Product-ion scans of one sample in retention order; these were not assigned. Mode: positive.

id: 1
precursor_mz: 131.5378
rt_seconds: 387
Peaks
86.099;100 88.007;94 97.013;32
115.968;14 79.001;6 69.072;6
116.976;5 111.024;2

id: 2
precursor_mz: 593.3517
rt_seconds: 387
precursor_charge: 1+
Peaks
344.183;100 593.350;85 343.176;67
285.168;43 164.076;17 211.129;16
212.137;15 136.079;12 180.108;12
225.145;10 468.263;8 469.271;8
271.152;8 83.088;6 226.152;6
303.177;6 576.528;5 341.899;5

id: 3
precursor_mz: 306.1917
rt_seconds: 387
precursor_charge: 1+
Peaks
151.080;100 306.192;65 191.112;18
150.072;18 162.072;13 288.179;12
123.084;10 126.108;9 270.169;7
122.076;6 164.088;5 95.088;5
137.100;4 138.072;3 178.068;3
190.104;3 113.063;3 107.052;3

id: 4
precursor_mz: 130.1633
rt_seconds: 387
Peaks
130.163;100 88.115;50 87.007;24
74.099;11 57.072;8 78.001;5
74.026;5 84.083;4 113.967;4
86.099;2 84.047;1 111.972;1
53.920;1 72.890;1

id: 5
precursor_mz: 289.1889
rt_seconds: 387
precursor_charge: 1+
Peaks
217.129;100 57.035;70 165.096;70
289.189;57 113.099;29 271.177;27
205.128;27 202.105;22 137.100;22
189.097;20 189.133;18 85.067;15
199.118;14 99.083;13 174.109;13
177.096;11 171.122;10 173.102;8

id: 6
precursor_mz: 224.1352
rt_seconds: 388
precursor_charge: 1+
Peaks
224.135;100 93.073;70 165.060;35
79.057;22 121.068;22 91.057;18
58.067;15 113.967;10 119.053;8
60.083;8 141.963;7 159.974;6
105.048;5 95.052;4 155.980;3
97.972;3 103.057;3 56.944;3

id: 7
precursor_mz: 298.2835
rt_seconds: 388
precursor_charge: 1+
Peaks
280.272;100 55.056;18 56.051;15
67.056;15 69.072;14 81.072;14
95.088;13 82.068;8 93.073;7
109.105;7 262.261;7 79.057;6
83.088;6 134.072;6 250.260;5
91.057;5 86.062;4 133.069;3

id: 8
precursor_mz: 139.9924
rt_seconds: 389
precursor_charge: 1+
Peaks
116.975;100 57.937;31 58.067;21
70.067;7 83.063;7 111.971;6
128.038;6 105.047;5 81.971;5
63.979;5

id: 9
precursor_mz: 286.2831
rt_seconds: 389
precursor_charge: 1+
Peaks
268.271;100 56.051;15 55.056;14
69.072;12 67.056;9 238.261;8
250.261;7 95.088;7 83.088;7
81.072;6 79.057;6 57.072;5
97.104;4 82.068;4 93.073;4
109.105;3 60.046;3 71.088;3

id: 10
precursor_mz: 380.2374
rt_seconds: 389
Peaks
151.080;100 75.029;69 230.164;53
191.112;33 69.072;20 380.240;19
92.056;18 95.088;15 139.116;12
271.179;11 177.097;10 123.084;10
242.164;9 111.120;9 81.072;7
135.084;7 289.188;5 203.113;5

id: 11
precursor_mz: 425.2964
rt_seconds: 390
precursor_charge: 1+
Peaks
151.080;100 380.237;87 75.029;83
230.164;55 191.112;34 69.072;25
92.056;22 242.165;12 111.120;12
177.096;11 271.178;10 139.116;10
362.225;10 123.084;8 203.113;8
95.088;8 81.073;7 93.073;5

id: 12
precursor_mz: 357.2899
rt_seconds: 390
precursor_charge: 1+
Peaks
357.290;100 119.089;26 133.105;25
95.088;24 81.072;21 107.089;21
147.121;21 109.105;17 67.056;16
93.073;16 135.121;15 121.105;14
105.073;13 149.137;11 261.193;11
159.123;10 161.137;9 55.056;8

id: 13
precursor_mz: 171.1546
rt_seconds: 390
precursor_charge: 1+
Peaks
72.047;100 171.154;100 89.074;90
83.088;27 55.056;17 100.115;6
69.072;3 111.084;3 133.943;3

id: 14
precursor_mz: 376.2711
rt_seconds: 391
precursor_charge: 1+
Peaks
376.271;100 57.072;34 302.195;20
293.194;9 292.210;9 209.135;8
126.058;4 275.184;4 218.136;4
92.044;3 72.086;2

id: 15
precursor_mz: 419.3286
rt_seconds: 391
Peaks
71.088;100 149.028;98 85.104;56
57.072;55 121.032;7 127.152;7
140.905;5

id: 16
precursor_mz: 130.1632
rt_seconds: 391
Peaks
130.163;100 88.115;48 87.007;19
74.099;10 57.072;7 78.001;6
74.026;5 113.967;5 84.083;3
86.099;2 85.068;1 96.012;1
56.941;1

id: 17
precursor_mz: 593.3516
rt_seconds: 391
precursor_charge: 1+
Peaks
344.183;100 593.349;86 343.175;53
285.168;43 271.153;14 211.130;11
136.080;11 164.076;9 225.145;8
468.258;8 270.144;8 180.107;6
67.056;6 75.920;5

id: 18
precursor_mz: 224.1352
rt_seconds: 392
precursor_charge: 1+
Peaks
224.135;100 93.073;72 165.060;35
79.057;26 121.068;25 91.057;17
58.067;15 113.967;10 60.083;8
119.053;7 159.974;6 141.963;6
95.052;5 155.980;5 200.978;4
97.972;4 105.048;4 131.978;3

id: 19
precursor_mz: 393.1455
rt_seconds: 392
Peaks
376.270;100 179.039;34 299.100;24
57.072;21 287.100;13 302.195;7
197.051;6 107.052;6 293.194;5
209.134;5 275.183;5 167.038;5
149.028;5 147.048;4 292.210;3
218.135;3 126.059;2 125.075;2

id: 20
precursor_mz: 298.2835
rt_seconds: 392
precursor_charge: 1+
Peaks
280.272;100 134.072;18 67.056;16
81.072;15 55.056;14 56.051;12
95.088;10 262.258;10 133.069;9
79.057;7 211.177;7 83.088;7

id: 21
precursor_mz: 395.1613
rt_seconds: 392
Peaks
107.052;100 301.116;49 195.071;38
153.059;20 289.116;19 177.060;19
183.071;14 377.274;13 149.064;5
378.277;4 207.071;4 179.040;3
283.104;3 141.059;3 57.072;3
91.057;2 147.048;2 121.069;2

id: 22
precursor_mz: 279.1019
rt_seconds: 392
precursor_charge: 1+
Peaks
279.102;100 149.028;41 219.064;33
201.052;28 95.088;9 67.056;8
81.072;7 173.057;5 93.073;3
124.091;3 171.042;2 109.104;2
105.073;2 69.072;2 228.192;2
57.072;2 54.892;2

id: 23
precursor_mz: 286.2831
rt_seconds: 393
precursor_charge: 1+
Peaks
268.271;100 56.051;14 55.056;12
238.260;10 67.056;10 69.072;10
81.072;8 95.088;7 250.260;6
57.072;6 83.088;6 82.068;5
93.073;5 79.057;4 71.088;3
97.104;3 60.046;2 58.031;2

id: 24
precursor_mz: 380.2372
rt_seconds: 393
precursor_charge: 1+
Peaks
151.080;100 75.029;67 230.164;45
191.113;36 69.072;22 92.056;22
380.237;21 123.084;11 95.088;11
271.177;10 177.096;8 111.120;8
242.164;6 81.072;6 67.056;6
139.116;6 203.113;4 289.188;4

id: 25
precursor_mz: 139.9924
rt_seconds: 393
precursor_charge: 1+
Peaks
116.975;100 57.937;26 58.067;20
83.063;8 69.072;6 139.992;5
104.848;4

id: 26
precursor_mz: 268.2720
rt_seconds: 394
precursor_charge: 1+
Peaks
268.272;100 69.072;14 56.051;13
55.056;12 238.260;12 57.072;10
81.072;10 95.088;9 250.261;9
67.056;8 79.057;7 83.088;6
132.938;5 226.877;4 86.926;4

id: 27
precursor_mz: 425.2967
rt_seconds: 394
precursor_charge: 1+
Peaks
151.080;100 380.237;97 75.029;78
230.165;55 191.112;32 69.072;27
92.055;26 111.120;14 242.165;13
123.084;10 271.177;10 177.096;9
81.072;9 107.089;8 139.116;7
123.120;6 95.089;5 289.879;5

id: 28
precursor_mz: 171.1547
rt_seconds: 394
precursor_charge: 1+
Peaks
89.074;100 171.154;93 72.047;92
83.088;26 55.056;21 100.115;5
111.084;4 75.992;3 107.141;3

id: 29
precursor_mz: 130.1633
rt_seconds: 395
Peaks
130.163;100 88.115;45 87.007;16
74.099;9 57.072;7 78.001;6
74.026;5 113.967;3 84.083;3
67.057;1

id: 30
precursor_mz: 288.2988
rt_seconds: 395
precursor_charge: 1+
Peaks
60.046;100 270.287;73 288.299;49
95.088;18 240.276;16 69.072;14
81.072;14 109.104;13 83.088;12
67.056;12 57.072;10 252.276;9
55.056;7 97.104;6 57.035;5
79.056;4 244.941;4 123.120;4

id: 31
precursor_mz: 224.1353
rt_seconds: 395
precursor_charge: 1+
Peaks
224.135;100 93.073;62 165.060;37
121.068;22 79.057;21 91.057;16
58.067;15 113.967;12 159.974;9
119.053;8 141.963;7 60.083;7
200.979;5 97.972;5 95.052;4
131.978;3 72.939;3 105.048;3

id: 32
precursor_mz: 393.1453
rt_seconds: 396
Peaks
376.270;100 179.039;98 299.100;72
287.100;43 356.277;27 57.072;23
310.270;23 145.106;20 167.039;18
374.288;18 197.050;17 107.052;16
147.048;14 146.109;12 149.028;11
357.280;10 311.275;9 302.195;9

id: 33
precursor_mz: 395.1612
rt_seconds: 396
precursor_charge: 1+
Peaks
107.052;100 301.116;45 195.071;40
177.060;23 289.116;19 153.059;19
183.071;11 149.064;3 207.072;3
141.059;3 147.048;3 247.103;3
283.105;2 179.039;2 121.068;2
165.060;2 79.056;2

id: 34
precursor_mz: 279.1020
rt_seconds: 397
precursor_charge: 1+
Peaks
279.102;100 149.028;46 219.063;34
201.052;28 173.056;7 67.056;6
81.072;5 95.089;5 109.104;3
204.050;2 57.072;2 220.765;2
82.039;2 111.029;2

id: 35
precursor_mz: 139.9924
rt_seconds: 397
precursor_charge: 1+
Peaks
116.976;100 57.937;38 58.067;27
69.072;10 83.063;7 54.082;5

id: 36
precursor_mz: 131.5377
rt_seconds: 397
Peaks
86.099;100 88.007;84 97.012;38
115.968;15 69.072;5 79.001;5
116.976;4 89.118;2

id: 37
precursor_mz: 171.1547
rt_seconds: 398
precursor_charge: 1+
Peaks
171.154;100 72.047;97 89.074;92
83.088;25 55.056;19 100.115;5
111.084;3 50.945;3 51.908;2

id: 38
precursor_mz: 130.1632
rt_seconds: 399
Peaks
130.163;100 88.115;47 87.007;30
74.099;10 78.001;9 57.072;8
113.967;6 74.026;4 84.083;3
72.083;2 96.012;1 86.099;1
84.047;1

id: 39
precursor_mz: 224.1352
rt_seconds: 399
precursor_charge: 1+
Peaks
224.135;100 93.073;75 165.060;41
121.069;25 79.057;23 91.057;20
58.067;17 113.967;16 159.974;10
119.053;9 60.083;9 141.963;7
155.980;7 200.978;5 97.972;5
95.052;5 72.939;4 105.048;4

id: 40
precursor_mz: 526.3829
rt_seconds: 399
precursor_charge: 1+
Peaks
142.031;100 149.100;17 81.072;15
367.347;11 69.072;11 147.121;10
109.105;10 93.073;10 88.042;10
95.089;9 121.105;9 189.133;9
341.317;8 135.121;8 105.073;7
67.056;7 107.089;7 161.138;6

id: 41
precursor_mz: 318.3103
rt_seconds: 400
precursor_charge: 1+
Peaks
60.046;100 318.310;68 300.298;23
282.286;19 69.072;8 56.051;7
55.056;6 57.072;5 83.088;5
81.072;4 252.277;4 67.056;4
95.089;3 109.104;3 97.068;3
165.095;3 291.319;3 57.035;2

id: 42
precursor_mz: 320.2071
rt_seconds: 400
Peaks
165.096;100 320.208;71 164.088;25
137.100;13 136.093;12 176.089;11
60.046;8 302.195;8 261.106;7
109.105;6 81.073;6 276.192;5
57.064;4

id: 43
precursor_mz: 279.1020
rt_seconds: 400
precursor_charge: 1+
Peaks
279.102;100 149.028;42 219.064;36
201.052;34 81.072;5 67.056;4
95.088;4 173.056;3 124.090;3
72.051;2

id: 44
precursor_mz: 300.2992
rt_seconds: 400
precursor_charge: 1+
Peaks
282.287;100 56.051;13 55.056;11
67.056;11 69.072;10 252.277;10
81.072;9 57.072;9 264.277;8
95.088;7 79.057;5 82.068;4
83.088;4 58.031;4 93.073;4
60.046;3 71.088;3 97.104;3

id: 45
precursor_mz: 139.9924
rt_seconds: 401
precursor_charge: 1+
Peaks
116.975;100 57.937;28 58.067;24
83.063;8 70.067;8 139.992;7
69.072;6 55.031;5 96.025;5
115.108;5 62.985;4

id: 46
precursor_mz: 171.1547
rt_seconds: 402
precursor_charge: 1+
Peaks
72.047;100 89.074;95 171.154;93
83.088;34 55.056;21 100.115;7
74.934;3 107.960;3

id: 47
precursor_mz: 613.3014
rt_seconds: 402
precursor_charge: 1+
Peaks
462.281;100 126.026;67 480.292;61
498.303;49 337.263;36 516.314;24
209.139;23 319.252;17 208.070;17
159.122;15 227.151;14 199.154;14
157.106;12 107.089;12 171.123;11
81.072;11 105.073;11 185.138;10

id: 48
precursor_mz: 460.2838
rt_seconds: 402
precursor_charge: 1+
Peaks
119.089;100 135.085;20 107.089;13
415.223;8 69.036;5 281.147;4
91.057;3

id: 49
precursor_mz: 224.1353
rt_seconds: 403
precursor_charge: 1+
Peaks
224.135;100 93.073;63 165.060;34
121.068;24 79.057;21 58.067;15
91.057;15 113.967;14 159.974;9
60.083;7 119.053;7 141.963;6
95.052;5 97.971;4 155.980;4
105.048;4 200.978;3 56.944;3

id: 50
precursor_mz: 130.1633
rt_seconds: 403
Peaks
130.163;100 88.115;46 87.007;28
74.099;12 78.001;9 57.072;9
113.967;6 74.026;4 84.083;3
85.067;3 86.099;2 96.012;2
106.917;1

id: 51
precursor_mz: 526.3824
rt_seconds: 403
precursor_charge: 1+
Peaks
142.031;100 149.101;55 189.133;46
95.088;30 341.315;25 107.089;20
81.072;19 109.105;18 427.370;17
409.361;16 69.072;15 367.345;14
88.042;14 93.073;12 67.056;11
421.284;10 159.122;10 106.053;10

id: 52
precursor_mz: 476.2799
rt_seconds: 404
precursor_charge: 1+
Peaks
133.069;100 119.089;75 135.084;20
297.142;20 107.089;17 69.036;11
279.131;7 151.080;6 105.073;5
81.072;5 393.867;5 243.864;4
119.887;4 129.059;4 85.936;4

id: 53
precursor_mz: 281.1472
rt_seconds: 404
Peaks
135.084;100 107.089;62 69.036;52
83.052;13 57.035;13 119.089;12
85.031;11 91.057;11 111.048;11
61.031;10 129.058;9 95.088;8
55.056;8 99.047;8 71.051;8
245.201;7 68.090;7 140.957;7

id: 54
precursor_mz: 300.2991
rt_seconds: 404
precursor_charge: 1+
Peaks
282.287;100 56.051;15 55.056;11
252.276;11 67.056;10 69.072;9
81.072;8 264.276;7 95.088;7
57.072;6 83.088;6 79.057;6
93.073;5 82.068;4 97.104;3
71.088;3 109.105;3 60.046;2

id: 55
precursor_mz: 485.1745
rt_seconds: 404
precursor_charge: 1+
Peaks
391.129;100 177.024;78 195.035;76
107.052;63 165.023;62 379.128;52
297.085;37 109.032;29 285.084;25
121.069;20 271.067;16 183.035;12
253.057;11 273.085;11 81.036;10
95.052;8 289.078;6 119.089;5

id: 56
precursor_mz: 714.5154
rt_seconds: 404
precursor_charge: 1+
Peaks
282.288;100 300.299;18 264.277;10
56.051;8 69.072;7 252.276;7
55.056;6 119.089;5 67.056;5
79.057;5 57.072;5 83.088;4
95.088;4 81.073;4 107.089;3
211.212;3 93.073;3 121.105;3

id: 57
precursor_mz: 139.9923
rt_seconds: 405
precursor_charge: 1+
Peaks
116.975;100 57.937;34 58.067;28
83.063;7 70.067;7 126.972;6

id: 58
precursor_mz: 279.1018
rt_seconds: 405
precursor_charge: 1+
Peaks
279.102;100 149.028;39 219.064;36
201.053;32 67.056;6 81.072;5
173.057;5 255.108;3 95.088;3
124.091;3 57.072;3 109.104;2
243.893;2 275.939;2 92.094;2
70.902;2 59.051;2

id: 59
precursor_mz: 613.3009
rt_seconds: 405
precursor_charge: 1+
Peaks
462.281;100 126.026;73 480.292;56
498.302;40 337.262;30 319.251;19
227.150;19 199.154;19 209.139;19
185.139;17 95.088;17 516.316;17
107.089;15 159.122;15 119.089;13
213.171;13 208.070;12 145.106;11

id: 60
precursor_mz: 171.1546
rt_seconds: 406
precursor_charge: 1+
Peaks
72.047;100 89.074;97 171.154;96
83.088;29 55.056;19 100.115;7
87.041;3 65.091;3

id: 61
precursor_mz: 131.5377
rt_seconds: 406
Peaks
86.099;100 88.007;90 97.013;37
115.968;17 69.072;7 79.001;6
116.976;4 89.118;3 106.018;3
89.004;2

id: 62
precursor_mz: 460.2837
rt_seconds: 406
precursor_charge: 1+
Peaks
119.089;100 135.085;19 107.089;15
415.224;7 69.036;5 91.057;4
281.147;3 129.058;2

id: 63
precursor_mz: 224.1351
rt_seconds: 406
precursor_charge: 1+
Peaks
224.135;100 93.073;81 165.060;42
79.057;27 121.069;23 91.057;19
113.967;17 58.067;16 60.083;11
159.974;11 141.963;10 119.053;9
155.979;6 97.972;6 95.052;4
200.979;4 105.048;4 56.944;4

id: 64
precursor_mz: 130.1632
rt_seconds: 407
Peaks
130.163;100 88.115;42 87.007;36
74.099;12 57.072;7 113.967;7
78.001;7 74.026;5 96.012;3
84.083;3 86.099;2 98.935;1
69.974;1 85.067;1

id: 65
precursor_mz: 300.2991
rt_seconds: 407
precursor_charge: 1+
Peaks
282.288;100 56.051;15 55.056;12
67.056;10 252.276;9 69.072;9
81.072;8 95.088;6 83.088;6
57.072;6 264.277;6 79.057;5
93.072;4 82.068;4 83.052;3
85.104;2 107.089;2 109.105;2

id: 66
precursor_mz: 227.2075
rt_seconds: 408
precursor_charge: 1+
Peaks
95.088;100 69.072;87 109.104;79
151.153;59 191.185;59 121.105;46
107.089;39 149.137;35 209.159;33
123.120;29 135.121;28 83.088;28
119.979;24 67.056;24 81.072;24
55.056;23 85.067;20 118.971;19

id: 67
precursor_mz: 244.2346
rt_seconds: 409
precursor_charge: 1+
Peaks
227.208;100 191.185;82 95.089;69
109.105;63 69.072;47 151.153;46
121.105;42 149.137;34 83.088;28
135.121;25 123.121;24 107.089;20
81.072;20 55.056;19 67.056;12
127.115;10 99.084;9 85.067;9

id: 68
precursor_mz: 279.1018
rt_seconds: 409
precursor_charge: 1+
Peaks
279.102;100 149.028;38 219.063;37
201.053;36 57.072;4 204.050;4
173.057;4 124.091;4 171.041;3
156.016;2 92.053;2 192.189;2
153.094;2

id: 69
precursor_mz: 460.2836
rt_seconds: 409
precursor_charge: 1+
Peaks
119.089;100 135.085;20 107.089;14
415.224;7 69.036;5 281.148;4
91.057;3 83.052;3 85.031;2

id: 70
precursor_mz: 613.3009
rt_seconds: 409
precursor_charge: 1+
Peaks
462.281;100 126.026;62 480.291;57
498.303;45 337.262;32 209.138;22
227.149;17 516.314;16 319.252;15
157.106;15 145.106;15 81.072;13
199.154;13 159.122;12 105.073;12
185.138;11 213.170;10 227.186;10

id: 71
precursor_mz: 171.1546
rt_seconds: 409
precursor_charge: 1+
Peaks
72.047;100 171.154;97 89.074;94
83.088;32 55.056;22 100.115;4
119.021;4 138.116;4 90.040;4
113.075;4

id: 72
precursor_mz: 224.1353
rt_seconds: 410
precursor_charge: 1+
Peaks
224.135;100 93.073;66 165.060;38
113.967;23 121.068;22 79.057;22
91.057;16 58.067;14 159.974;11
141.963;10 119.053;8 200.978;7
97.972;7 60.083;6 56.944;5
155.979;5 95.052;5 72.939;4

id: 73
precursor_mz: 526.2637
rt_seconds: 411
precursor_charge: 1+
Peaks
197.087;100 81.072;16 154.067;15
151.080;13 126.026;13 149.101;12
95.088;11 169.091;9 107.089;8
237.119;7 93.073;7 182.063;7
123.121;7 109.105;6 123.084;5
341.314;5 67.056;5 105.073;5

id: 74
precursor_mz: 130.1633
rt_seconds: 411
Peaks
130.163;100 88.115;45 87.007;31
74.099;10 57.072;8 78.001;6
113.967;6 74.026;4 96.012;4
72.083;4 84.084;3 86.099;3
86.009;2 85.067;1 70.067;1
57.074;1 70.938;1

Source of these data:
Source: Mus musculus
Mass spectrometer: Q Exactive
Project: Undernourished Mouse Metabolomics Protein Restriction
